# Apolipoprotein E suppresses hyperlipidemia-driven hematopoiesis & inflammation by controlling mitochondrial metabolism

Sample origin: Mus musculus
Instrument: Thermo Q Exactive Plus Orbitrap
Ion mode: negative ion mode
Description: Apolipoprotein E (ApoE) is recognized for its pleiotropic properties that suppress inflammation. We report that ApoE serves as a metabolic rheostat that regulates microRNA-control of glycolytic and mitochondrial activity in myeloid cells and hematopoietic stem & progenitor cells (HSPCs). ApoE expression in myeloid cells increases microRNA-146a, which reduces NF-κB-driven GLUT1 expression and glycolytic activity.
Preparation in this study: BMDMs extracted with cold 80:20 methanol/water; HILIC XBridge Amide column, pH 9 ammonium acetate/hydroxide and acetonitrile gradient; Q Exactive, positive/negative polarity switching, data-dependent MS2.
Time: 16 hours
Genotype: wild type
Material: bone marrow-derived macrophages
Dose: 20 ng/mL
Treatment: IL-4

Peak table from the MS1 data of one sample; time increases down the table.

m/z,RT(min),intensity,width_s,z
163.025,13.15,1.9e5,17,-
154.062,13.15,1.4e5,44,-
235.046,13.15,1.3e5,12,-
395.089,13.15,1.2e5,10,-
140.005,13.15,1.1e5,20,-
141.036,13.15,1.0e5,18,-
140.058,13.15,9.0e4,13,-
140.030,13.15,6.6e4,13,-
133.020,13.15,6.4e4,13,-
139.841,13.15,5.7e4,24,-
219.986,13.15,5.0e4,15,-
134.018,13.18,3.6e5,18,-
588.077,13.18,2.3e5,10,-
140.954,13.18,2.1e5,29,-
187.025,13.18,1.4e5,10,-
139.950,13.18,1.1e5,18,-
140.020,13.18,9.9e4,20,-
122.025,13.18,9.7e4,15,-
140.075,13.18,8.1e4,15,-
141.028,13.18,6.4e4,37,-
247.046,13.18,6.4e4,12,-
140.021,13.18,5.8e4,15,-
231.051,13.18,5.0e4,8,-
146.046,13.21,3.4e5,25,-
448.005,13.21,2.6e5,17,-
166.975,13.21,1.9e5,12,-
190.036,13.21,1.7e5,10,-
249.062,13.21,1.4e5,12,-
290.968,13.21,9.5e4,10,-
508.027,13.21,7.8e4,15,-
140.241,13.24,6.3e4,22,-
141.800,13.24,6.2e4,20,-
103.004,13.27,1.7e5,24,-
141.064,13.27,1.3e5,35,-
136.863,13.27,7.8e4,125,-
99.045,13.27,7.1e4,17,-
161.046,13.29,9.9e5,12,1
143.035,13.29,2.7e5,17,-
289.033,13.29,2.0e5,14,-
122.025,13.29,9.0e4,24,-
